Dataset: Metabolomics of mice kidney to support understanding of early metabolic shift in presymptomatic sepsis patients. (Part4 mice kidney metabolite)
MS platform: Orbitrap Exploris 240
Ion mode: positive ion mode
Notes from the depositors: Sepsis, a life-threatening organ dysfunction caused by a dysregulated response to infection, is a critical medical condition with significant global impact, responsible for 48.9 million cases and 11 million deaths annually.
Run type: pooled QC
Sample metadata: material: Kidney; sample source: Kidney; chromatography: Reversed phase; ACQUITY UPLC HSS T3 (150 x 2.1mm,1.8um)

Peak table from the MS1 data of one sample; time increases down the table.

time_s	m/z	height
369	600.857	4.1e5
369	563.796	3.9e5
369	245.092	3.5e5
369	598.017	2.8e5
369	76.039	2.6e5
370	644.336	1.7e6
370	387.296	1.2e6
370	227.079	1.2e6
370	374.169	1.1e6
370	628.360	1.1e6
370	146.060	1.0e6
370	677.390	1.0e6
370	510.261	8.8e5
370	602.333	8.7e5
370	417.235	7.7e5
370	433.243	7.5e5
370	405.217	7.4e5
370	130.086	6.4e5
370	400.202	6.2e5
370	684.783	5.9e5
370	283.129	5.6e5
370	483.315	5.2e5
370	72.081	4.4e5
370	508.544	4.2e5
370	331.198	4.1e5
370	159.092	3.9e5
370	698.731	3.9e5
370	241.658	3.8e5
370	305.022	3.6e5
370	435.272	3.5e5
370	482.309	3.3e5
370	435.258	3.2e5
370	487.240	3.2e5
370	501.340	3.0e5
370	181.061	3.0e5
370	508.295	3.0e5
370	288.192	2.9e5
370	419.244	2.7e5
370	445.636	2.7e5
370	622.332	2.5e5
370	368.229	1.4e6
370	554.797	9.8e5
370	528.280	8.4e5
370	527.781	6.7e5
370	487.324	6.5e5
370	336.179	4.8e5
370	477.329	4.8e5
370	621.058	4.7e5
370	251.137	3.1e5
370	671.351	3.1e5
370	514.317	2.7e5
370	642.026	2.7e5
371	117.055	1.2e6
371	312.153	9.0e5
371	269.147	8.7e5
371	434.257	6.5e5
371	827.407	6.1e5
371	144.066	5.3e5
371	574.952	5.2e5
371	535.796	4.3e5
371	134.081	3.9e5
371	201.123	3.9e5
371	563.624	3.6e5
371	620.807	3.2e5
371	199.058	3.1e5
371	400.735	2.5e5
372	259.105	1.4e6
372	475.251	1.0e6
372	497.233	1.0e6
372	192.069	5.9e5
372	185.128	5.1e5
372	541.650	4.2e5
372	209.138	3.3e5
372	346.180	2.8e5
372	818.496	2.6e5
372	457.272	2.5e5
372	361.208	2.4e5
372	594.847	1.3e6
372	382.227	1.2e6
372	692.918	1.1e6
372	439.267	9.7e5
372	410.720	8.4e5
372	393.727	8.2e5
372	326.169	6.9e5
372	735.402	5.2e5
372	294.145	4.6e5
372	401.203	4.4e5
372	444.318	4.3e5
372	605.837	4.1e5
372	820.436	3.9e5
372	454.228	3.6e5
372	558.271	3.2e5
372	249.123	3.2e5
372	432.246	3.1e5
372	171.114	2.9e5
372	214.107	2.5e5
372	260.161	2.4e5
373	599.391	2.0e6
373	593.345	1.6e6
373	243.134	1.2e6
373	265.122	1.1e6
373	379.877	8.0e5
373	261.145	7.5e5
373	402.235	6.1e5
373	371.229	5.5e5
373	515.580	5.2e5
373	772.866	5.1e5
373	373.245	4.8e5
373	445.511	4.6e5
373	583.642	4.4e5
373	580.333	4.4e5
373	424.217	4.3e5
373	394.197	3.6e5
373	490.604	3.3e5
373	704.822	3.0e5
373	445.261	2.7e5
373	580.304	2.5e5
374	233.150	1.5e6
374	584.377	1.2e6
374	549.986	9.2e5
374	658.313	9.0e5
374	292.692	8.8e5
374	472.325	8.0e5
374	439.210	7.5e5
374	339.164	7.3e5
374	472.240	7.1e5
374	317.182	6.0e5
374	456.268	5.3e5
374	843.142	5.1e5
374	531.772	4.2e5
374	621.767	4.2e5
374	633.109	3.8e5
374	328.708	3.4e5
374	743.181	3.2e5
374	160.097	3.2e5
374	559.322	3.1e5
374	360.217	2.9e5
374	316.176	2.8e5
374	335.218	2.6e5
374	509.794	1.8e6
374	389.240	9.0e5
374	308.197	8.9e5
374	415.261	8.0e5
374	635.368	7.4e5
374	360.202	7.2e5
374	411.222	6.8e5
374	304.187	6.6e5
374	485.269	5.7e5
374	632.859	5.5e5
374	486.050	4.4e5
374	655.735	2.8e5
374	338.171	2.7e5
375	324.156	1.3e6
375	147.076	1.1e6
375	500.356	8.4e5
375	288.155	7.6e5
375	290.171	7.1e5
375	346.138	6.5e5
375	310.138	6.2e5
375	607.865	5.1e5
375	673.425	4.5e5
375	332.182	4.2e5
375	365.181	2.5e5
376	239.137	1.5e6
376	314.208	1.4e6
376	413.201	7.0e5
376	391.219	6.1e5
376	372.187	6.1e5
376	580.807	5.3e5
376	515.794	4.9e5
376	693.076	4.4e5
376	614.797	4.3e5
376	410.201	4.1e5
376	681.353	3.9e5
376	602.315	3.7e5
376	282.142	3.5e5
376	317.111	3.2e5
376	366.166	2.9e5
376	343.198	2.8e5
376	185.128	1.4e6
376	604.831	1.0e6
376	761.905	9.5e5
376	523.293	7.7e5
376	540.315	6.5e5
376	363.243	5.0e5
376	530.294	4.4e5
376	579.324	3.4e5
377	281.113	2.0e6
377	634.342	1.1e6
377	423.230	5.1e5
377	520.586	4.2e5
377	432.733	3.8e5
377	209.138	3.4e5
377	829.415	2.9e5
377	356.224	2.7e5
377	318.184	2.7e5
377	202.107	2.7e5
378	625.003	1.4e6
378	577.291	1.3e6
378	483.620	1.2e6
378	553.278	1.0e6
378	359.229	7.8e5
378	316.187	7.6e5
378	329.218	7.5e5
378	320.164	7.3e5
378	403.219	6.9e5
378	570.804	6.0e5
378	362.218	5.5e5
378	555.314	5.1e5
378	581.988	5.0e5
378	297.143	5.0e5
378	451.267	3.8e5
378	560.665	3.5e5
378	729.382	3.3e5
378	370.742	2.9e5
378	357.213	2.8e5
378	606.323	1.6e6
378	358.207	1.4e6
378	648.682	1.2e6
378	293.150	1.2e6
378	527.355	1.1e6
378	430.266	8.5e5
378	532.293	7.2e5
378	495.756	5.9e5
378	797.936	4.2e5
378	707.715	3.7e5
378	122.096	3.4e5
378	227.175	3.1e5
378	624.343	2.7e5
378	690.788	2.7e5
378	371.192	2.6e5
379	441.788	1.5e6
379	481.941	1.3e6
379	743.456	1.2e6
379	213.160	1.1e6
379	722.407	1.0e6
379	554.312	1.0e6
379	490.911	9.8e5
379	324.190	9.0e5
379	780.942	8.5e5
379	160.097	7.7e5
379	76.039	7.6e5
379	539.637	7.1e5
379	409.208	6.2e5
379	509.298	5.5e5
379	558.094	3.6e5
379	294.861	3.4e5
379	723.377	3.3e5
379	566.335	3.2e5
379	832.437	2.5e5
380	447.318	2.0e6
380	72.081	1.9e6
380	500.356	1.7e6
380	300.192	1.3e6
380	467.562	1.0e6
380	673.039	1.0e6
380	239.137	9.3e5
380	132.102	6.8e5
380	264.181	6.7e5
380	330.143	6.5e5
380	359.265	6.3e5
380	642.315	5.7e5
380	687.033	5.1e5
380	289.116	4.5e5
380	269.126	4.5e5
380	701.340	4.3e5
380	185.165	4.3e5
380	232.168	4.2e5
380	331.095	3.4e5
380	726.730	3.4e5
380	250.681	3.3e5
380	546.965	2.4e5
380	467.287	1.7e6
380	295.165	1.4e6
380	659.614	1.3e6
380	898.832	1.1e6
380	460.313	1.0e6
380	659.361	1.0e6
380	379.712	9.9e5
380	898.632	9.8e5
380	452.730	9.5e5
380	593.780	7.8e5
380	612.845	6.6e5
380	381.729	5.7e5
380	879.149	4.7e5
380	402.200	3.9e5
380	606.790	3.3e5
380	602.992	3.2e5
380	421.209	2.7e5
381	259.105	2.0e6
381	130.159	1.9e6
381	459.941	9.5e5
381	899.033	8.9e5
381	557.950	8.3e5
381	898.432	7.7e5
381	387.272	5.9e5
381	899.233	5.1e5
381	353.722	4.3e5
381	633.678	3.2e5
381	199.144	3.0e5
381	694.904	2.8e5
381	183.102	2.6e5
382	573.814	1.7e6
382	460.241	1.6e6
382	726.895	1.2e6
382	678.339	1.1e6
382	452.255	9.2e5
382	821.445	8.1e5
382	467.734	7.9e5
382	292.129	7.3e5
382	187.108	5.2e5
382	480.769	5.2e5
382	561.958	4.9e5
382	521.264	4.0e5
382	452.562	3.6e5
382	912.480	2.6e5
382	441.264	2.0e6
382	627.590	2.0e6
382	299.700	1.8e6
382	627.340	1.7e6
382	327.201	1.5e6
382	590.334	1.1e6
382	620.375	7.7e5
382	503.325	6.5e5
382	563.851	6.2e5
382	855.218	5.9e5
382	836.454	5.9e5
382	547.966	5.7e5
382	593.316	5.2e5
382	435.264	5.0e5
382	478.648	4.7e5
382	395.727	4.4e5
382	497.235	3.7e5
382	638.320	2.6e5
383	522.291	1.3e6
383	654.786	1.2e6
383	483.293	1.2e6
383	507.267	1.2e6
383	404.193	1.1e6
383	272.186	1.1e6
383	329.150	1.1e6
383	261.127	8.4e5
383	287.137	8.0e5
383	617.389	7.0e5
383	373.245	6.7e5
383	319.140	6.5e5
383	346.180	6.5e5
383	387.224	6.2e5
383	424.231	5.7e5
383	657.430	5.2e5
383	424.482	5.1e5
383	617.137	4.9e5
383	505.277	4.4e5
383	426.175	4.0e5
383	536.803	3.9e5
383	707.895	3.4e5
383	375.224	2.6e5
384	366.202	1.7e6
384	393.746	1.2e6
384	476.238	1.2e6
384	505.256	1.2e6
384	475.988	9.7e5
384	333.156	8.2e5
384	486.779	4.9e5
384	950.968	4.6e5
384	253.164	4.3e5
384	318.203	4.0e5
384	537.591	3.6e5
384	757.382	3.5e5
384	641.643	3.4e5
384	628.358	3.3e5
384	388.185	2.9e5
384	379.222	1.3e6
384	332.218	1.1e6
384	610.636	1.0e6
384	576.827	8.2e5
384	354.200	6.7e5
384	295.129	5.6e5
384	532.778	4.9e5
384	384.887	4.6e5
384	421.281	3.7e5
384	756.419	3.1e5
385	276.134	1.4e6
385	621.289	9.1e5
385	620.892	9.1e5
385	629.818	7.5e5
385	620.645	7.0e5
385	485.810	6.9e5
385	627.319	6.3e5
385	720.889	5.6e5
385	721.140	5.2e5
385	675.026	5.0e5
385	524.598	3.8e5
385	594.318	3.5e5
385	609.039	3.3e5
385	712.374	2.9e5
386	579.293	1.5e6
386	306.145	1.3e6
386	402.233	1.3e6
386	213.160	1.0e6
